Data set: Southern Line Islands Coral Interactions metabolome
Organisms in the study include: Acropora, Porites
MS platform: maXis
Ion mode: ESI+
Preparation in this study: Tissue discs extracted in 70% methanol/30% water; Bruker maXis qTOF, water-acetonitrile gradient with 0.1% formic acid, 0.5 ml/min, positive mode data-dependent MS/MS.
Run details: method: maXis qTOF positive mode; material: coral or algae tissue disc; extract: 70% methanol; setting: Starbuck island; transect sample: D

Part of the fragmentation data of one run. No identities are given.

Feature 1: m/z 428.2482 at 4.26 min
MZ intensity
426.2289 60.6
405.1457 65.6
402.4420 83.6
381.3410 86.9
375.7763 70.5
372.8844 67.2
369.9692 60.6
369.1351 68.8
364.8875 73.8
323.8065 85.3
321.0439 67.2
317.0870 100.0
295.9664 63.9
259.2341 67.2
257.1617 62.3
243.0089 70.5
234.1280 60.6
228.9975 70.5
220.8726 70.5
205.1257 60.6
195.1171 75.4
185.1286 63.9
133.0856 73.8
124.0799 73.8
120.0843 95.0
115.0754 65.6
111.0776 63.9
86.0274 67.2

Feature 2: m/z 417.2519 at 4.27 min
MZ intensity
413.6994 61.3
402.7096 62.9
401.1893 74.2
400.1893 90.3
399.1110 62.9
384.2694 58.1
379.8888 74.2
378.1180 64.5
366.8100 67.7
364.8837 64.5
359.0523 59.7
352.8603 61.3
339.8337 59.7
334.9423 61.3
333.1380 64.5
331.2155 79.1
329.9380 58.1
326.0991 100.0
320.9048 64.5
314.8546 62.9
295.1281 72.6
281.8904 91.9
224.1443 80.7
219.1485 61.3
218.1054 69.3
203.0501 59.7
134.0864 59.7
79.9739 64.5

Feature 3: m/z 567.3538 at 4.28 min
MZ intensity
565.3302 63.6
559.2374 63.6
527.9639 58.2
511.2506 58.2
467.3202 63.6
452.8059 70.9
432.8251 58.2
421.2229 65.4
411.0243 67.2
397.1219 67.2
385.8086 83.6
358.8491 60.0
345.1048 98.1
344.1257 94.5
343.1000 54.5
341.2372 61.8
293.8920 70.9
290.7138 60.0
288.1472 72.7
226.9483 70.9
222.0457 69.0
215.0987 52.7
211.1413 74.5
155.1150 81.8
134.0958 50.9
133.0790 100.0
116.0727 90.9
95.0875 58.2

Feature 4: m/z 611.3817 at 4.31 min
MZ intensity
609.3347 100.0
591.3624 42.4
566.3957 63.6
552.8407 51.5
510.7919 43.9
506.5141 69.7
497.7726 50.0
468.2286 47.0
454.2302 56.0
441.8029 54.5
430.2948 48.5
417.3392 57.6
399.8356 39.4
398.9168 60.6
376.9043 84.8
348.8606 66.7
328.2307 57.6
278.9712 62.1
275.2472 42.4
272.1224 53.0
240.0984 45.4
227.1763 57.6
213.1213 47.0
207.1034 57.6
204.1466 74.2
156.0758 65.1
136.0737 53.0
116.0706 43.9

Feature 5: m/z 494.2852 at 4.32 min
MZ intensity
492.3028 58.8
492.2614 58.8
477.0722 52.9
473.2023 49.4
467.9479 58.8
439.3415 55.3
431.9301 81.1
419.9081 58.8
413.9122 49.4
395.1407 56.5
393.6861 55.3
386.1131 49.4
384.9524 70.6
364.6670 54.1
360.8270 52.9
337.0546 51.8
294.2978 49.4
288.1125 52.9
267.1283 100.0
232.1314 52.9
215.1305 49.4
211.1151 56.5
205.0316 48.2
188.1033 52.9
188.0676 57.6
177.1095 72.9
166.0902 91.7
144.0809 57.6

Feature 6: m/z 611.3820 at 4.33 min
MZ intensity
609.3359 60.0
608.4129 60.0
607.9025 48.0
590.1036 46.0
467.2550 90.0
452.1110 66.0
430.8558 44.0
418.0300 58.0
413.2703 94.0
411.2457 56.0
403.8766 86.1
403.1370 50.0
396.9429 100.0
390.7456 84.0
389.8138 58.0
378.8730 62.0
372.9113 68.0
369.8466 68.0
314.2051 72.0
302.1099 56.0
291.1650 74.0
280.8888 62.0
257.0340 88.0
243.1360 88.0
240.1782 76.0
225.0928 60.0
216.1330 86.1
133.9804 86.1

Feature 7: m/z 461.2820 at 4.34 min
MZ intensity
458.2384 75.5
446.2393 83.0
426.8660 71.7
421.1203 75.5
418.9543 79.2
404.3688 71.7
398.9042 79.2
348.1615 73.6
340.4210 84.9
331.9149 69.8
327.2430 64.2
323.9783 64.2
312.1411 79.2
308.8934 75.5
276.1721 79.2
262.9259 64.2
255.1739 69.8
249.0150 77.3
247.1654 64.2
246.9307 62.3
242.1873 100.0
214.0692 92.4
205.0088 66.0
191.1315 73.6
186.0423 67.9
144.0746 88.7
120.0777 84.9
100.1108 64.2

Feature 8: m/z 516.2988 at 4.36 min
MZ intensity
513.7596 57.3
513.2961 58.8
508.2391 57.3
506.8133 64.7
500.2436 73.5
497.4786 67.6
468.9990 72.0
460.8099 77.9
456.1487 77.9
454.8022 82.3
436.5134 100.0
431.8147 60.3
427.9275 66.1
421.7249 76.4
404.4528 75.0
360.8269 69.1
354.9220 69.1
331.2233 67.6
287.1375 64.7
275.1641 61.8
266.0137 66.1
210.1041 83.8
188.1003 79.4
144.0721 55.9
143.0681 63.2
140.9596 57.3
133.0890 75.0
132.0957 57.3

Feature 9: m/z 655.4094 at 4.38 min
MZ intensity
653.4044 57.4
653.3646 60.6
653.3172 62.3
619.2816 73.8
591.3425 59.0
534.1924 68.9
534.0314 100.0
516.9727 67.2
515.7651 59.0
488.7679 55.7
484.8069 86.9
466.8425 54.1
420.8470 59.0
414.2666 52.4
367.1305 70.5
351.1838 52.4
316.1523 67.2
315.1763 57.4
298.1827 50.8
288.1167 90.1
271.1512 68.9
263.1392 57.4
247.1468 93.4
231.0957 75.4
221.0266 49.2
213.1299 67.2
212.0938 65.6
134.0865 54.1

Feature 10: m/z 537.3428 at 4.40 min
MZ intensity
535.3427 48.8
535.3010 53.8
525.2457 52.5
517.2800 71.2
493.2660 51.2
465.9094 36.2
451.4934 63.8
435.9398 46.2
421.7781 57.5
420.1692 50.0
411.8312 41.2
382.1693 58.8
377.2090 40.0
363.0117 40.0
355.0770 43.7
349.1575 40.0
339.0087 46.2
299.1869 56.2
294.8410 50.0
290.9986 43.7
270.8037 40.0
258.1201 42.5
243.1143 46.2
226.1152 100.0
166.0953 65.0
144.0793 55.0
134.9891 48.8
133.0950 41.2

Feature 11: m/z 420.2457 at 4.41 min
MZ intensity
417.4117 82.7
417.2328 75.8
404.9093 60.3
393.8441 74.1
387.1423 62.0
387.0288 62.0
374.2307 62.0
369.2460 74.1
367.8972 100.0
359.6975 51.7
355.1558 67.2
343.0185 60.3
341.9172 87.9
331.1683 65.5
319.0499 56.9
317.1153 60.3
292.1575 60.3
290.9103 81.0
286.1132 68.9
282.8670 55.2
274.1713 67.2
269.0053 70.7
257.8867 70.7
239.1645 58.6
239.1245 75.8
223.1709 65.5
154.9562 75.8
135.0006 53.4

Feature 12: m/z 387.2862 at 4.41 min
MZ intensity
367.3171 30.8
354.8970 38.4
339.3716 36.3
331.1966 25.3
300.8900 30.8
294.9196 34.9
292.9064 26.7
282.8904 26.7
259.0386 35.6
255.9280 36.3
241.1385 27.4
234.9449 30.8
233.0967 29.4
224.0936 30.1
219.9359 26.0
210.1128 27.4
205.1306 100.0
187.1053 30.8
178.1198 26.0
175.1127 34.3
169.1333 33.6
162.0900 32.2
154.0334 27.4
149.0233 28.1
140.0702 32.9
125.0907 35.6
120.0801 37.7
117.0976 38.4

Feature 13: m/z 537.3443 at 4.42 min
MZ intensity
535.7021 73.6
535.3106 71.7
534.3164 50.9
503.2845 67.9
464.1970 73.6
449.8499 67.9
442.4761 86.7
432.6922 90.5
398.9561 100.0
394.8047 52.8
374.2424 86.7
367.2295 52.8
364.8420 62.2
358.9506 81.1
344.0368 77.3
336.1053 75.4
294.9744 60.4
260.2606 49.1
231.1712 47.2
215.1160 77.3
205.1457 67.9
200.0691 86.7
196.1388 71.7
191.0848 64.1
163.8789 47.2
163.1129 69.8
153.0002 66.0
102.0659 83.0

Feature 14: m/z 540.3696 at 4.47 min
MZ intensity
524.3195 20.4
499.9771 24.0
495.3264 29.4
410.2336 67.0
404.8656 23.1
377.8126 20.4
333.8798 24.4
329.1997 36.6
328.1981 100.0
327.2404 23.5
325.2014 22.2
313.1866 22.2
295.2070 19.9
252.9186 20.4
219.1487 23.5
216.1478 22.2
215.1111 34.8
214.1404 42.5
197.1394 21.7
189.1365 22.2
177.0885 21.7
171.1090 20.4
158.0963 49.8
155.0331 20.4
132.0592 21.3
113.0731 24.0
112.0848 19.9
95.0080 20.4

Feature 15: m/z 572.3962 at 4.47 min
MZ intensity
526.6018 60.0
522.9042 64.0
473.4453 52.0
457.7660 49.3
447.2746 48.0
423.1284 53.4
421.5006 62.7
398.8013 48.0
394.2119 48.0
393.2641 58.7
352.9989 53.4
347.1561 53.4
342.2440 53.4
338.1410 69.4
319.8506 69.4
317.2290 53.4
293.9840 49.3
258.9812 52.0
257.1181 50.7
246.1541 68.0
229.1299 77.4
218.9130 66.7
214.1443 100.0
184.1012 57.4
177.0858 68.0
172.1100 53.4
116.0726 50.7
107.9639 49.3

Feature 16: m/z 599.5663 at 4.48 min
MZ intensity
596.3268 100.0
562.7114 55.8
506.2897 100.0
487.3935 50.8
486.4825 68.9
481.8426 62.3
460.4185 62.3
447.4093 82.0
446.3953 90.2
446.1388 52.5
425.9252 73.8
420.9491 54.1
420.8430 70.5
371.8324 55.8
339.1336 49.2
332.3759 67.2
302.8752 54.1
285.1178 55.8
284.1843 59.0
276.1194 68.9
270.1984 83.7
260.1355 62.3
205.1344 54.1
190.0738 59.0
185.1315 62.3
161.1868 49.2
159.0662 75.5
133.0859 88.6

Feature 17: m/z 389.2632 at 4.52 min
MZ intensity
363.8886 30.1
363.6684 31.6
360.2265 39.9
346.8891 44.4
339.3755 36.1
338.8807 29.3
333.3563 32.3
331.2049 28.6
307.1646 27.1
302.8994 26.3
296.0763 29.3
292.0285 29.3
289.9134 35.4
287.1209 31.6
282.9509 29.3
253.0547 30.8
219.0338 33.1
218.9013 30.1
217.0090 36.1
206.1391 39.1
205.1302 53.4
186.9667 32.3
182.0545 36.8
178.1309 33.1
166.1596 41.4
161.1110 29.3
149.0266 100.0
142.1176 26.3

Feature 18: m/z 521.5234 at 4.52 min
MZ intensity
487.2554 54.7
482.4260 70.3
460.7902 54.7
457.1700 59.4
451.4769 57.8
442.4763 75.0
434.8106 54.7
434.2132 57.8
421.8153 73.4
421.7867 67.2
388.8755 54.7
385.8123 56.3
379.8697 85.9
379.2764 64.1
378.1144 56.3
370.2107 100.0
367.9815 53.1
315.1587 60.9
307.1472 57.8
305.1030 68.7
304.8945 76.5
296.9365 53.1
251.1239 65.6
245.0829 84.4
232.1013 68.7
205.1316 68.7
166.0775 60.9
150.9711 54.7

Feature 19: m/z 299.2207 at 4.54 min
MZ intensity
281.1919 21.9
276.9073 28.4
267.1646 21.9
264.1703 23.0
255.1616 25.7
254.1887 65.0
240.1848 28.4
238.8725 24.6
229.0430 24.6
227.1133 40.4
220.9676 25.7
213.1452 31.1
212.1464 43.7
212.1143 26.2
210.9968 30.6
209.1550 30.0
197.9439 29.5
197.1159 23.0
186.0997 26.2
185.1171 66.1
184.1081 100.0
177.9186 24.6
169.0818 24.6
159.0814 25.1
129.1457 23.0
128.9128 27.9
112.9822 26.8
103.0779 21.3

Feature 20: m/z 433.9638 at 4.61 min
MZ intensity
433.9648 92.6
431.7246 74.1
417.8233 66.7
415.2074 75.9
400.7117 81.5
396.8882 74.1
387.3898 83.3
372.2512 96.3
371.9095 70.4
364.1547 85.2
363.7560 68.5
352.8945 66.7
339.2549 79.7
337.9767 98.2
332.9098 66.7
331.3573 68.5
328.0686 94.4
304.1619 64.8
304.1133 64.8
290.1645 66.7
267.2199 85.2
266.9304 74.1
249.1945 100.0
239.0880 83.3
235.1680 70.4
231.1352 79.7
214.9062 94.4
156.9573 70.4

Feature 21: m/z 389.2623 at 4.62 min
MZ intensity
387.2762 33.8
387.2274 100.0
373.2656 26.9
370.2110 31.5
368.8987 28.5
362.8721 40.8
353.8748 30.8
333.8619 36.2
329.1257 30.0
317.1691 26.9
316.3933 28.5
309.2404 28.5
291.1553 26.9
281.1295 41.5
250.7868 40.8
247.0188 33.8
228.8955 26.9
226.0318 38.5
221.9332 36.2
205.1273 34.6
203.0760 34.6
186.9206 32.3
178.1178 30.8
170.0563 36.2
150.0214 27.7
149.0227 59.2
147.1755 53.9
121.0964 29.2

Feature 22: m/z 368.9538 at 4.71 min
MZ intensity
366.9434 76.8
355.9171 53.5
353.9158 100.0
353.8782 22.4
351.9169 79.4
350.9229 20.2
323.2089 25.9
321.0335 16.7
320.8552 21.5
290.0185 17.1
289.0176 16.2
288.9586 18.9
287.0190 17.1
283.1050 19.7
271.1644 19.7
263.0843 16.7
261.2410 15.8
248.1052 20.6
244.9085 18.4
242.9191 18.0
234.9817 20.2
234.9542 16.2
224.0789 20.6
205.1202 21.9
199.0065 17.5
125.9337 19.7
124.0534 17.5
120.0800 21.9

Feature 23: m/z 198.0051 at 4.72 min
MZ intensity
186.9422 44.1
183.1006 19.5
176.9793 100.0
174.9865 32.2
171.1022 37.3
171.0320 50.8
170.9658 34.7
165.0864 32.2
158.9734 56.8
156.9658 74.6
149.0381 40.7
141.9516 23.7
140.9575 74.6
138.9562 84.8
136.0481 42.4
134.9430 42.4
129.0710 39.8
124.9973 29.7
121.0657 27.1
120.9544 66.9
120.9233 44.1
118.9247 27.1
117.9478 39.8
116.9836 37.3
116.9083 24.6
106.9900 27.1

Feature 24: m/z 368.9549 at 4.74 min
MZ intensity
366.9449 100.0
355.9219 49.3
354.8821 46.8
353.9170 75.9
351.9234 36.7
335.1536 46.8
332.9020 44.3
323.3768 59.5
310.8941 40.5
294.9026 60.7
290.0182 48.1
289.0105 98.7
287.0196 43.0
284.9294 36.7
277.0957 50.6
271.0102 36.7
264.8756 45.6
245.8904 81.0
245.0952 50.6
243.0958 43.0
230.9322 54.4
195.1033 68.4
185.1259 56.9
151.1226 32.9
150.0090 56.9
114.0997 51.9
101.0710 50.6
72.0805 46.8

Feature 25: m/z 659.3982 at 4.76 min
MZ intensity
576.7546 16.1
559.9155 25.7
550.7975 15.3
544.1567 14.1
530.9456 14.5
505.2606 13.3
480.9324 11.6
478.7699 12.9
474.8151 12.5
455.2659 12.5
437.8417 15.7
433.2104 11.6
423.9357 19.3
416.2218 13.3
358.2370 13.3
340.2384 17.3
337.1465 16.5
326.9663 12.9
314.1209 12.5
302.1852 15.3
302.1501 100.0
296.1518 17.7
272.1783 21.7
245.1548 11.6
140.1105 22.5
116.0706 15.3
100.1129 14.5
89.0554 15.7

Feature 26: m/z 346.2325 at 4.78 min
MZ intensity
286.2061 17.2
273.9214 9.7
268.0632 9.7
264.8598 10.0
246.1593 11.1
245.0551 13.7
231.1393 24.6
230.1374 100.0
227.0323 10.7
226.8914 10.2
213.0836 9.7
206.9917 11.6
174.0767 40.1
172.1300 9.7
170.0667 10.7
167.8960 9.7
164.9229 10.0
163.1284 13.2
163.0419 18.1
158.1191 27.4
157.0296 10.0
157.0121 10.4
137.1018 12.8
129.0711 9.3
126.0499 10.9
116.0720 16.9
105.0697 12.5
102.0539 10.7

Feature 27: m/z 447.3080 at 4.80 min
MZ intensity
445.2900 70.7
445.2228 72.4
422.9565 77.6
418.2338 67.3
394.0933 58.6
389.8612 100.0
389.1620 79.3
386.8607 93.1
349.4218 62.1
346.1999 70.7
332.8695 50.0
324.9753 77.6
311.2628 72.4
307.1401 67.3
306.1259 63.8
296.8679 79.3
294.9574 75.9
286.8647 53.5
285.8879 72.4
277.8351 62.1
273.1410 51.8
271.3414 55.2
238.8939 58.6
236.1363 72.4
225.8551 56.9
223.0046 65.5
109.0980 70.7
104.1048 63.8

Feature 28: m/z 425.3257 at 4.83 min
MZ intensity
410.9597 77.9
409.0052 57.6
408.9718 52.5
406.9704 71.2
368.7800 72.9
353.9307 59.3
353.9008 81.4
352.1469 55.9
346.9004 64.4
338.0935 59.3
328.2090 71.2
318.9188 64.4
316.8570 52.5
310.8769 66.1
304.9849 86.4
300.1899 64.4
296.2133 100.0
291.1178 54.2
263.9858 64.4
262.9004 57.6
250.0675 74.5
227.1235 72.9
220.9349 44.1
191.0052 59.3
185.1018 50.8
182.0196 66.1
164.9177 74.5
160.1248 52.5

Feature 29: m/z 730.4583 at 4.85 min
MZ intensity
728.4367 72.0
726.3848 66.0
714.4134 72.0
712.5049 68.0
702.4465 72.0
668.3970 58.0
653.1967 60.0
593.3585 74.0
590.8643 74.0
587.9216 66.0
569.2559 78.0
554.6817 80.0
515.3229 56.0
501.3094 58.0
447.0101 60.0
438.2294 58.0
433.1983 100.0
397.1778 70.0
396.2462 76.0
378.2001 78.0
367.2416 78.0
335.2162 92.0
325.1983 56.0
263.1396 84.0
242.1445 70.0
235.1193 76.0
189.1176 64.0
158.1265 86.0

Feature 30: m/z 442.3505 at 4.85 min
MZ intensity
439.9721 65.6
424.9365 50.0
423.2232 37.8
422.9538 66.7
420.9946 35.6
420.2436 52.2
398.8138 41.1
394.9592 35.6
368.9294 36.7
364.0144 36.7
355.9156 100.0
354.9108 64.4
353.9207 87.8
348.8496 61.1
342.8424 51.1
330.9047 35.6
290.8736 41.1
285.9859 35.6
276.0022 43.3
274.9106 46.7
253.2039 37.8
233.1185 40.0
218.2542 43.3
201.0701 45.6
160.1275 41.1
143.9961 45.6
141.1467 35.6
121.1030 36.7

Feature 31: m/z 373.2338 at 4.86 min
MZ intensity
357.9866 68.7
354.9091 100.0
353.1976 40.3
334.8774 73.2
325.1731 58.2
320.3781 71.6
316.8751 46.3
313.1997 49.2
312.2297 56.7
309.0970 43.3
303.2498 43.3
301.1704 55.2
297.8602 41.8
293.8650 65.7
293.1762 71.6
268.9146 73.2
265.9527 59.7
255.1618 65.7
249.0909 73.2
226.9605 76.1
225.0097 59.7
224.1030 47.8
216.0838 52.2
188.0052 53.7
186.9315 44.8
174.0769 58.2
133.1021 65.7
105.9550 56.7

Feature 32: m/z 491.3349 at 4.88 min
MZ intensity
489.2043 74.0
463.3278 82.0
448.8509 84.0
442.8915 76.0
430.8237 70.0
411.8402 100.0
411.0327 76.0
398.8217 86.0
378.8661 88.1
371.8597 78.0
366.7040 70.0
365.0936 94.0
350.1072 76.0
344.9129 76.0
340.1721 74.0
332.8809 74.0
329.1367 98.0
327.8957 76.0
327.0925 80.0
311.1053 76.0
281.1396 84.0
267.0639 70.0
245.1113 94.0
229.9990 74.0
187.0921 78.0
181.9661 80.0
142.0514 84.0
140.1412 72.0

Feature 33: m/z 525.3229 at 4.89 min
MZ intensity
522.8270 23.2
517.7933 23.6
517.2900 34.1
516.7753 35.4
512.3190 25.4
511.8116 45.0
491.2853 24.1
485.2673 25.9
483.6596 23.2
443.4650 22.3
437.7581 25.4
430.7323 23.2
428.2245 20.4
413.2618 27.7
392.2583 23.2
364.2152 20.4
363.1997 28.6
307.1855 23.2
267.1694 21.4
217.1351 36.8
216.1332 49.1
201.1094 22.3
195.1059 23.6
181.0863 20.9
150.0934 31.4
129.1036 100.0
120.0789 21.4
116.0704 55.5

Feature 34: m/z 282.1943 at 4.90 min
MZ intensity
227.0622 14.1
224.9438 19.4
224.8960 21.3
224.1415 19.0
219.8977 20.2
215.8904 14.5
213.1520 12.9
212.1497 34.6
211.1268 12.9
210.1274 12.9
198.9307 16.0
185.1044 16.0
184.1136 100.0
177.0911 19.8
176.9773 15.2
174.0898 19.4
172.0893 17.1
171.1064 17.1
171.0231 13.7
164.9151 12.2
160.9065 17.5
156.9746 17.9
148.9652 15.6
137.0608 15.6
123.0866 16.3
117.9606 19.0
117.9349 14.5
107.0847 12.2

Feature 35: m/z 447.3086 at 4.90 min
MZ intensity
445.2733 100.0
425.4243 10.6
405.3143 16.1
405.2181 15.7
378.9858 11.0
345.0086 12.3
338.1557 14.0
317.8852 13.1
316.3541 13.6
313.2148 13.1
311.0453 14.4
307.1472 14.8
301.8577 18.6
289.2056 17.8
264.1540 13.6
262.1296 12.3
258.1075 11.4
254.9294 12.3
231.1381 17.4
231.0867 11.9
225.0841 16.5
212.9120 11.4
210.8406 11.9
194.0623 17.8
181.0408 20.8
170.1263 14.0
168.1048 13.1
140.1386 16.1

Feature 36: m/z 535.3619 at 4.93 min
MZ intensity
533.2412 60.7
530.6522 66.1
515.2776 71.4
479.7112 69.6
469.2888 62.5
463.9405 94.6
459.1131 60.7
433.9482 89.3
432.9041 69.6
431.2161 83.9
430.2000 73.2
420.4760 85.7
418.8492 57.1
415.0331 62.5
413.9633 67.9
400.7955 60.7
370.7781 98.2
349.1842 85.7
341.1565 55.4
335.2125 64.3
311.1860 62.5
293.9093 57.1
259.9368 83.9
247.0908 64.3
246.9719 83.9
235.1345 67.9
168.0611 91.1
150.0970 100.0

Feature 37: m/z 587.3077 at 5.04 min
MZ intensity
508.7959 20.2
467.2272 18.8
466.2303 19.2
465.2264 100.0
464.2203 53.4
463.2155 36.5
462.1990 18.3
462.1871 23.1
456.8421 21.6
453.1909 23.1
447.2259 22.1
446.3572 17.8
443.0792 21.6
432.2741 18.3
429.1967 21.2
423.8737 18.8
421.2375 37.0
413.1895 21.6
408.8196 19.7
394.7730 17.8
392.8022 22.1
379.8656 21.2
350.2034 19.2
348.2125 36.1
347.1744 18.8
300.1241 20.2
203.1040 17.8
139.0122 17.8

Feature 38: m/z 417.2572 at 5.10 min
MZ intensity
415.1952 43.0
402.9539 43.0
384.3129 55.7
383.8877 62.0
372.1436 50.6
371.2475 100.0
351.1804 53.2
326.3656 55.7
322.1278 50.6
320.9018 50.6
319.3563 57.0
307.1369 54.5
303.1561 46.8
302.8997 48.1
302.1588 40.5
300.1487 43.0
282.1349 39.3
279.0942 45.6
274.8874 40.5
266.1603 51.9
255.9857 38.0
236.1580 39.3
235.1222 43.0
227.1733 45.6
227.1253 51.9
193.0434 48.1
162.9733 38.0
133.0837 48.1

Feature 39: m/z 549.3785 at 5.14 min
MZ intensity
531.2983 41.4
511.1334 48.6
488.8251 41.4
487.9806 62.9
463.2329 72.9
458.0599 61.4
454.7560 47.1
445.2312 57.1
445.0717 47.1
443.3392 54.3
408.8642 50.0
407.3282 58.6
404.4933 100.0
379.4121 48.6
359.2336 51.4
356.1921 40.0
356.0043 64.3
352.8568 60.0
344.8792 40.0
295.1831 61.4
283.9998 42.9
267.0928 55.7
264.1281 45.7
243.9407 60.0
219.0662 62.9
208.9807 51.4
147.1223 74.3
115.9654 52.8

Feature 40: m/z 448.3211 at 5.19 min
MZ intensity
413.2863 23.2
412.2851 38.3
338.2536 28.6
337.2527 100.0
320.2442 26.6
319.2406 60.5
309.2572 28.1
295.2416 27.1
289.1415 23.0
263.1795 22.5
241.1582 29.3
239.1774 19.8
227.1448 30.3
213.1641 26.6
211.1458 20.3
209.1313 27.1
199.1485 48.7
197.1304 20.3
189.1657 20.1
189.1262 25.9
187.1498 26.9
186.1133 19.8
185.1339 20.1
173.1306 27.4
171.1185 28.3
158.0810 24.9
147.1169 19.8
121.0998 24.5

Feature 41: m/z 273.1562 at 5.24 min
MZ intensity
271.0270 38.6
270.1104 30.3
248.1682 38.6
246.0625 32.6
244.9897 30.3
244.1337 100.0
238.0674 33.3
234.9554 33.3
234.9087 37.9
232.1319 35.6
216.9368 55.3
207.0404 35.6
200.1088 32.6
195.0369 31.1
192.1817 34.1
191.9445 35.6
189.0053 40.2
182.0627 34.1
176.9139 37.1
175.0683 34.1
168.0585 31.8
164.9255 41.7
163.0547 38.6
142.9899 29.5
121.1074 39.4

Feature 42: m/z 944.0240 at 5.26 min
MZ intensity
923.8278 55.6
922.0441 27.8
908.6521 57.4
906.6434 31.5
885.0670 13.0
864.8211 44.4
856.8443 37.0
824.3292 38.9
812.5996 40.7
797.3755 59.3
783.8995 22.2
777.0992 81.5
761.7790 51.9
738.3517 63.0
736.5789 31.5
718.7544 48.1
713.9654 29.6
702.8199 50.0
696.8964 81.5
692.4847 63.0
576.0945 40.7
474.1469 77.8
465.1882 51.9
403.4610 61.1
394.3699 11.1
213.0514 100.0
188.8628 48.1
78.9520 61.1

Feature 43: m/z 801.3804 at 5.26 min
MZ intensity
775.4467 30.5
773.3649 32.2
697.7741 29.7
672.3107 33.0
670.3887 30.5
643.2832 94.9
642.9002 34.8
642.2765 100.0
624.2841 33.0
615.2930 35.6
610.2556 31.3
597.3056 30.5
596.2845 31.3
565.2636 31.3
541.2166 32.2
528.9473 33.9
512.2093 29.7
511.2379 55.9
466.2448 33.0
451.1858 66.1
365.1328 37.3
337.1513 31.3
336.1567 59.3
279.1255 35.6
251.1933 44.1
216.9356 32.2
165.1170 44.1
113.0730 39.8

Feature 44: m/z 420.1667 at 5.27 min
MZ intensity
415.2434 47.2
412.1748 53.8
401.1417 39.6
398.6639 51.9
397.6532 39.6
397.2089 42.4
397.1494 40.6
389.2169 38.7
389.1483 53.8
384.1915 38.7
383.1311 43.4
382.7222 39.6
373.6729 53.8
362.4131 39.6
359.0223 39.6
327.9240 45.3
299.1939 45.3
296.8678 45.3
288.8994 38.7
276.1259 42.4
272.0959 51.9
269.0997 51.0
268.0662 44.4
241.1181 49.0
236.0965 48.1
223.1116 39.6
135.0770 100.0
127.0125 44.4

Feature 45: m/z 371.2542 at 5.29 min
MZ intensity
360.1543 34.3
330.2030 36.1
329.1946 100.0
317.8458 31.5
311.1988 39.8
294.2021 39.8
286.6823 40.7
272.8579 40.7
269.2175 38.9
268.1288 31.5
234.8655 48.2
223.0876 31.5
219.0900 37.0
218.9128 31.5
209.0408 29.6
203.0784 43.5
202.0842 31.5
201.0837 33.3
195.0837 30.6
192.0709 36.1
187.0291 30.6
163.1179 42.6
148.1184 36.1
144.9574 44.5
138.0938 47.2
137.9324 47.2
134.0887 38.0
116.0746 32.4

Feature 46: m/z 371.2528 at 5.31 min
MZ intensity
350.2254 36.8
349.2167 50.0
331.2119 36.8
330.2632 40.6
330.2090 35.8
325.0358 46.2
313.3305 33.9
312.2112 45.3
299.0593 56.6
292.1165 33.9
275.0913 36.8
253.1272 35.8
250.8618 39.6
237.0995 100.0
237.0759 52.8
220.0967 42.4
212.9291 36.8
209.0753 34.9
201.0791 38.7
192.0432 50.9
185.0689 42.4
163.0746 35.8
145.0676 41.5
142.9348 43.4
142.0083 34.9
139.0802 33.9
122.0683 43.4
116.0703 36.8

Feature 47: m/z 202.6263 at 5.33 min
MZ intensity
201.0787 100.0
199.1158 14.5
183.0684 90.6
182.9873 27.3
173.1036 38.5
170.9630 30.8
156.9744 23.9
152.9509 32.5
151.0052 29.9
149.0938 22.2
147.0280 29.9
138.9605 27.3
121.9914 24.8
121.0765 28.2
114.9986 47.9
114.9601 41.0
113.9657 33.3
109.0979 26.5

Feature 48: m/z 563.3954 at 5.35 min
MZ intensity
528.7918 72.7
519.7459 60.0
507.2261 69.1
501.2641 61.8
464.2701 81.8
464.1629 70.9
439.1751 100.0
420.4960 94.6
405.1139 63.6
363.6950 83.7
363.1827 85.5
355.1748 69.1
351.1130 92.7
348.1543 60.0
339.1482 67.3
328.2557 69.1
292.1952 70.9
290.1710 89.1
282.2015 72.7
279.8626 74.6
268.2292 80.0
265.1836 74.6
253.1212 69.1
227.1701 67.3
173.1352 58.2
134.0935 63.6
125.0930 100.0
125.0574 60.0

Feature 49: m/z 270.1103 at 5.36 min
MZ intensity
263.0714 38.8
261.9202 39.6
248.9398 34.5
237.0456 44.8
234.9542 37.1
229.1453 40.5
227.0291 44.8
223.0908 33.6
220.9408 34.5
219.0837 53.5
216.9298 39.6
201.0815 34.5
190.8731 33.6
187.0892 44.0
184.1093 37.9
184.0772 34.5
183.0674 100.0
176.9772 41.4
174.0242 34.5
167.0459 50.0
163.0596 37.9
157.0369 33.6
139.1062 34.5
139.0475 32.8
127.0058 40.5
123.0799 51.7
117.0697 39.6
112.0405 40.5

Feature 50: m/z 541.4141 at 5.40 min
MZ intensity
483.1080 30.9
452.2933 29.3
451.8828 32.5
451.5486 30.1
448.8628 30.9
448.1083 29.3
442.4971 28.5
433.2058 36.6
424.8906 33.3
423.0014 36.6
418.8038 27.6
408.0676 37.4
395.4793 81.3
392.9916 26.8
367.1342 34.2
335.2849 27.6
317.1672 35.8
311.3190 43.9
308.8726 39.0
268.1868 26.8
250.1792 61.0
236.1517 30.1
233.2579 27.6
231.1319 34.2
163.1078 32.5
118.8400 26.8
117.0918 100.0
95.0098 26.8

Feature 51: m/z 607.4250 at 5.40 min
MZ intensity
604.3356 54.4
602.4680 54.4
527.0996 54.4
525.3920 87.8
462.8174 50.9
450.7834 84.2
430.8478 49.1
430.7487 61.4
424.2672 56.2
419.1379 73.7
410.3948 100.0
402.8216 66.7
382.2707 45.6
380.1606 68.4
378.1646 49.1
367.0008 73.7
337.8336 70.2
328.2052 66.7
317.2289 75.4
315.0314 68.4
286.9320 68.4
281.0591 56.2
264.0018 63.2
246.1090 64.9
241.1170 75.4
239.1308 64.9
163.1510 82.4
159.1189 68.4
